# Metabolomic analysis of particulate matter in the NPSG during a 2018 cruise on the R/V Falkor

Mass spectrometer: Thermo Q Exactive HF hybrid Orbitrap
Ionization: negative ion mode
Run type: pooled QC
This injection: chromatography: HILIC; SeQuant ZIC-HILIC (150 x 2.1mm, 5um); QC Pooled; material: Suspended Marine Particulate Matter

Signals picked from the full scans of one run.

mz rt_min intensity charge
90.009 16.29 5.3e5 -
82.040 16.29 5.1e5 -
147.067 16.29 4.8e5 -
86.024 16.29 4.6e5 -
189.078 16.29 4.5e5 -
162.067 16.29 4.5e5 -
111.055 16.29 4.3e5 -
93.008 16.29 4.3e5 -
125.035 16.29 4.0e5 -
98.024 16.29 3.9e5 -
173.046 16.29 3.8e5 -
186.078 16.29 3.7e5 -
177.078 16.29 3.6e5 -
187.062 16.29 3.5e5 -
149.046 16.29 3.5e5 -
138.066 16.29 3.3e5 -
116.024 16.29 3.2e5 -
161.046 16.29 3.1e5 -
160.051 16.29 3.1e5 -
144.056 16.29 3.1e5 -
111.019 16.29 2.9e5 -
137.035 16.29 2.9e5 -
198.078 16.29 2.9e5 -
97.040 16.29 2.9e5 -
202.073 16.29 2.8e5 -
146.035 16.29 2.8e5 -
133.040 16.29 2.8e5 -
152.046 16.29 2.6e5 -
201.077 16.29 2.6e5 -
99.019 16.29 2.5e5 -
191.057 16.29 2.3e5 -
150.030 16.29 2.3e5 -
164.046 16.29 2.3e5 -
173.082 16.29 2.3e5 -
135.055 16.29 2.2e5 -
190.073 16.29 2.2e5 -
166.061 16.29 2.0e5 -
140.046 16.29 1.7e5 -
117.018 16.29 1.7e5 -
203.093 16.29 1.4e5 -
100.039 16.29 1.4e5 -
185.082 16.29 1.2e5 -
231.088 16.29 7.9e4 -
227.308 16.31 1.9e5 -
155.999 16.31 1.3e5 -
61.027 16.32 2.1e5 -
89.013 16.32 1.5e5 -
213.149 16.32 1.2e5 -
178.062 16.32 1.1e5 -
129.018 16.32 8.0e4 -
60.870 16.37 5.1e5 -
166.054 16.37 1.7e5 -
256.947 16.37 1.1e5 -
105.959 16.38 1.5e5 -
121.028 16.38 1.3e5 -
149.962 16.38 8.1e4 -
60.979 16.40 1.4e5 -
61.005 16.41 1.4e5 -
129.091 16.41 1.3e5 -
60.967 16.44 5.1e5 -
84.008 16.44 1.5e5 -
60.869 16.46 4.3e5 -
61.017 16.46 4.2e5 -
174.067 16.46 7.8e4 -
123.019 16.47 2.0e5 -
216.089 16.47 1.7e5 -
134.071 16.47 1.6e5 -
113.035 16.47 1.5e5 -
138.030 16.47 1.5e5 -
348.870 16.47 1.4e5 -
110.043 16.47 1.3e5 -
94.029 16.47 1.3e5 -
225.089 16.47 1.2e5 -
219.088 16.47 9.8e4 -
190.974 16.49 4.9e5 -
97.065 16.49 9.7e4 -
149.962 16.51 8.8e4 -
120.019 16.52 1.2e5 -
108.039 16.52 1.0e5 -
61.027 16.54 2.9e5 -
194.930 16.54 1.4e5 -
61.009 16.54 1.1e5 -
60.979 16.54 1.0e5 -
249.970 16.55 1.2e5 -
60.870 16.57 5.3e5 -
100.039 16.57 9.2e4 -
133.984 16.58 4.6e5 -
129.018 16.58 1.3e5 -
89.013 16.60 1.9e5 -
60.869 16.61 5.2e5 -
130.040 16.63 5.2e5 -
202.073 16.63 1.8e5 -
61.009 16.63 1.8e5 -
190.073 16.63 1.6e5 -
60.974 16.63 1.5e5 -
188.057 16.63 1.5e5 -
96.056 16.63 1.3e5 -
156.056 16.63 1.3e5 -
183.067 16.63 1.2e5 -
110.035 16.64 3.3e5 -
97.040 16.64 1.8e5 -
61.036 16.64 1.8e5 -
108.056 16.64 1.3e5 -
191.057 16.64 1.3e5 -
139.050 16.64 1.2e5 -
200.094 16.64 1.1e5 -
94.029 16.64 7.9e4 -
187.098 16.64 6.1e4 -
138.030 16.67 1.5e5 -
289.130 16.67 1.3e5 -
63.999 16.69 1.4e5 -
135.030 16.69 7.8e4 -
166.061 16.70 1.4e5 -
100.003 16.70 8.5e4 -
227.305 16.72 2.0e5 -
60.967 16.73 5.0e5 -
60.870 16.75 4.9e5 -
89.023 16.75 1.0e5 -
256.947 16.75 1.0e5 -
346.872 16.76 1.9e5 -
127.039 16.76 1.6e5 -
185.082 16.76 1.3e5 -
60.974 16.78 1.8e5 -
61.009 16.78 1.5e5 -
228.089 16.80 1.5e5 -
156.942 16.80 1.2e5 -
95.979 16.83 9.5e4 -
149.962 16.83 9.3e4 -
134.960 16.86 1.3e5 -
101.034 16.86 1.3e5 -
143.070 16.87 1.2e5 -
61.036 16.89 2.0e5 -
171.138 16.90 8.2e4 -
227.303 16.92 1.5e5 -
215.092 16.93 1.3e5 -
60.870 16.95 4.5e5 -
173.104 16.95 3.5e5 -
61.027 16.95 3.0e5 -
60.957 16.95 2.2e5 -
95.979 16.95 1.1e5 -
135.982 16.95 8.9e4 -
131.082 16.96 1.2e5 -
61.017 16.98 4.5e5 -
228.089 16.98 8.3e4 -
118.040 16.99 6.2e5 -
121.051 16.99 6.2e5 -
130.040 16.99 5.8e5 -
65.997 16.99 5.7e5 -
123.055 16.99 5.1e5 -
150.066 16.99 5.1e5 -
133.051 16.99 5.0e5 -
110.035 16.99 4.9e5 -
95.024 16.99 4.9e5 -
175.062 16.99 4.9e5 -
124.051 16.99 4.7e5 -
157.051 16.99 4.4e5 -
159.067 16.99 4.3e5 -
125.035 16.99 4.1e5 -
171.067 16.99 4.1e5 -
111.055 16.99 4.1e5 -
108.019 16.99 4.0e5 -
152.046 16.99 3.9e5 -
121.040 16.99 3.7e5 -
93.008 16.99 3.7e5 -
90.009 16.99 3.5e5 -
138.066 16.99 3.3e5 -
186.078 16.99 3.1e5 -
149.046 16.99 3.1e5 -
187.062 16.99 3.1e5 -
137.035 16.99 2.7e5 -
161.046 16.99 2.5e5 -
164.046 16.99 2.4e5 -
138.030 16.99 2.4e5 -
123.019 16.99 2.3e5 -
166.061 16.99 2.2e5 -
140.046 16.99 2.1e5 -
216.089 16.99 2.0e5 -
116.024 16.99 2.0e5 -
173.082 16.99 1.9e5 -
190.073 16.99 1.9e5 -
172.062 16.99 1.8e5 -
133.040 16.99 1.8e5 -
113.035 16.99 1.8e5 -
191.093 16.99 1.6e5 -
108.056 16.99 1.6e5 -
165.077 16.99 1.4e5 -
89.013 16.99 1.4e5 -
133.059 16.99 1.4e5 -
188.057 16.99 1.3e5 -
219.088 16.99 1.2e5 -
178.062 16.99 1.2e5 -
185.082 16.99 1.0e5 -
110.024 16.99 1.0e5 -
82.040 17.01 4.9e5 -
162.066 17.01 3.4e5 -
114.935 17.01 3.3e5 -
202.073 17.01 2.3e5 -
100.039 17.02 1.1e5 -
60.975 17.04 1.7e5 -
101.023 17.04 1.2e5 -
117.018 17.10 1.1e5 -
166.054 17.10 9.0e4 -
60.957 17.12 2.2e5 -
61.036 17.13 2.0e5 -
87.019 17.15 9.7e4 -
213.149 17.16 8.9e4 -
61.009 17.18 1.8e5 -
137.940 17.18 1.5e5 -
101.034 17.18 1.4e5 -
249.970 17.18 1.2e5 -
80.011 17.18 1.2e5 -
227.303 17.19 1.2e5 -
135.982 17.19 7.9e4 -
92.959 17.22 1.5e5 -
150.959 17.22 7.1e4 -
155.999 17.27 1.2e5 -
134.071 17.27 9.6e4 -
60.869 17.28 5.0e5 -
137.035 17.28 2.5e5 -
190.073 17.28 1.5e5 -
135.030 17.28 1.2e5 -
140.046 17.28 1.0e5 -
149.994 17.28 8.1e4 -
60.973 17.30 1.7e5 -
61.010 17.30 1.5e5 -
95.979 17.30 1.4e5 -
191.093 17.30 9.4e4 -
213.073 17.30 9.3e4 -
193.073 17.30 8.7e4 -
112.039 17.30 8.5e4 -
164.082 17.30 6.3e4 -
60.974 17.31 1.6e5 -
228.089 17.31 1.4e5 -
149.962 17.31 7.9e4 -
60.978 17.33 1.4e5 -
89.023 17.33 1.1e5 -
133.040 17.35 1.7e5 -
210.078 17.35 1.5e5 -
238.892 17.35 1.2e5 -
150.030 17.35 9.7e4 -
108.056 17.36 1.4e5 -
219.088 17.36 1.2e5 -
227.307 17.38 1.9e5 -
61.027 17.39 3.0e5 -
259.119 17.39 1.3e5 -
225.089 17.39 1.0e5 -
178.062 17.39 8.3e4 -
129.091 17.42 1.2e5 -
289.130 17.42 1.0e5 -
214.080 17.42 7.3e4 -
158.007 17.42 6.9e4 -
142.040 17.44 7.2e4 -
100.039 17.45 1.7e5 -
171.138 17.47 7.3e4 -
121.051 17.48 5.9e5 -
175.062 17.48 4.9e5 -
198.078 17.48 2.3e5 -
69.008 17.48 1.7e5 -
150.030 17.48 1.5e5 -
135.055 17.48 1.4e5 -
201.078 17.48 1.3e5 -
183.067 17.48 1.0e5 -
118.040 17.50 4.8e5 -
119.024 17.50 2.2e5 -
89.013 17.50 1.5e5 -
139.050 17.50 1.3e5 -
156.056 17.50 1.2e5 -
174.067 17.50 9.5e4 -
187.062 17.51 2.6e5 -
172.062 17.51 1.8e5 -
166.061 17.51 1.7e5 -
127.050 17.51 1.1e5 -
133.040 17.53 1.9e5 -
140.046 17.54 1.3e5 -
61.009 17.56 1.8e5 -
213.073 17.56 1.2e5 -
61.036 17.59 2.5e5 -
348.870 17.59 1.5e5 -
198.956 17.59 1.2e5 -
92.959 17.59 9.4e4 -
84.008 17.62 1.0e5 -
110.043 17.64 1.2e5 -
98.035 17.65 1.7e5 -
84.019 17.65 1.0e5 -
157.015 17.65 8.2e4 -
60.870 17.67 5.3e5 -
60.974 17.67 1.9e5 -
146.024 17.67 7.9e4 -
60.976 17.68 1.3e5 -
87.019 17.68 1.2e5 -
133.059 17.71 1.1e5 -
135.055 17.73 1.4e5 -
89.013 17.73 1.3e5 -
203.093 17.73 1.2e5 -
185.082 17.73 1.1e5 -
129.091 17.73 1.1e5 -
118.040 17.74 4.5e5 -
123.055 17.74 3.6e5 -
116.024 17.74 2.2e5 -
198.078 17.74 1.9e5 -
134.071 17.74 1.6e5 -
94.029 17.74 1.3e5 -
134.960 17.74 1.2e5 -
348.870 17.76 8.4e4 -
213.073 17.77 1.1e5 -
117.018 17.77 1.0e5 -
60.974 17.79 1.6e5 -
137.940 17.79 1.2e5 -
85.028 17.79 1.2e5 -
155.999 17.79 1.1e5 -
96.911 17.82 1.2e5 -
191.093 17.82 1.1e5 -
143.070 17.82 9.2e4 -
66.009 17.84 6.0e5 -
110.035 17.84 5.0e5 -
67.029 17.84 1.9e5 -
110.043 17.84 1.6e5 -
84.019 17.84 1.2e5 -
160.062 17.84 1.1e5 -
89.013 17.85 1.4e5 -
138.030 17.87 1.4e5 -
95.979 17.87 1.3e5 -
60.957 17.88 3.2e5 -
61.027 17.90 2.7e5 -
198.078 17.90 2.3e5 -
178.062 17.90 1.4e5 -
101.034 17.90 1.3e5 -
184.062 17.90 1.1e5 -
215.093 17.90 1.1e5 -
89.023 17.91 1.0e5 -
249.970 17.93 1.5e5 -
94.913 17.93 1.2e5 -
134.981 17.96 5.3e5 -
127.039 17.96 9.9e4 -
129.091 17.96 7.9e4 -
227.304 17.97 2.0e5 -
348.870 17.97 1.1e5 -
60.870 17.99 5.7e5 -
192.972 18.00 2.2e5 -
107.037 18.00 1.1e5 -
61.027 18.02 2.8e5 -
135.970 18.02 2.0e5 -
155.999 18.02 1.1e5 -
61.017 18.03 5.3e5 -
101.023 18.03 1.8e5 -
94.004 18.03 1.3e5 -
166.054 18.03 1.2e5 -
289.130 18.03 7.3e4 -
60.967 18.05 6.1e5 -
61.017 18.07 6.2e5 -
171.138 18.07 8.9e4 -
118.040 18.08 5.3e5 -
119.024 18.08 2.4e5 -
210.078 18.08 1.5e5 -
232.084 18.08 8.4e4 -
128.034 18.10 1.1e5 -
61.010 18.11 1.7e5 -
157.015 18.11 1.2e5 -
159.067 18.13 5.1e5 -
227.306 18.13 1.8e5 -
61.998 18.13 1.7e5 -
138.030 18.13 1.6e5 -
60.974 18.13 1.5e5 -
95.979 18.13 1.4e5 -
92.959 18.13 1.1e5 -
78.918 18.14 2.2e5 -
101.034 18.14 1.1e5 -
216.089 18.16 2.1e5 -
67.029 18.16 1.7e5 -
150.030 18.16 1.4e5 -
135.030 18.16 1.4e5 -
87.019 18.16 1.2e5 -
164.082 18.16 1.1e5 -
84.019 18.16 1.1e5 -
112.039 18.16 1.0e5 -
60.870 18.17 5.8e5 -
127.050 18.17 1.7e5 -
134.071 18.17 1.5e5 -
174.940 18.17 8.2e4 -
133.040 18.20 2.4e5 -
61.004 18.20 1.3e5 -
193.073 18.20 1.3e5 -
198.956 18.20 1.2e5 -
110.043 18.22 1.4e5 -
100.003 18.22 1.2e5 -
203.093 18.22 1.2e5 -
178.062 18.23 1.4e5 -
213.073 18.25 1.1e5 -
259.119 18.25 1.1e5 -
61.036 18.26 2.1e5 -
129.091 18.28 9.0e4 -
166.054 18.28 9.0e4 -
61.010 18.29 1.6e5 -
191.093 18.29 7.8e4 -
117.018 18.29 7.7e4 -
96.056 18.31 1.6e5 -
158.007 18.31 7.5e4 -
179.057 18.33 1.5e5 -
108.056 18.33 1.3e5 -
94.913 18.33 1.2e5 -
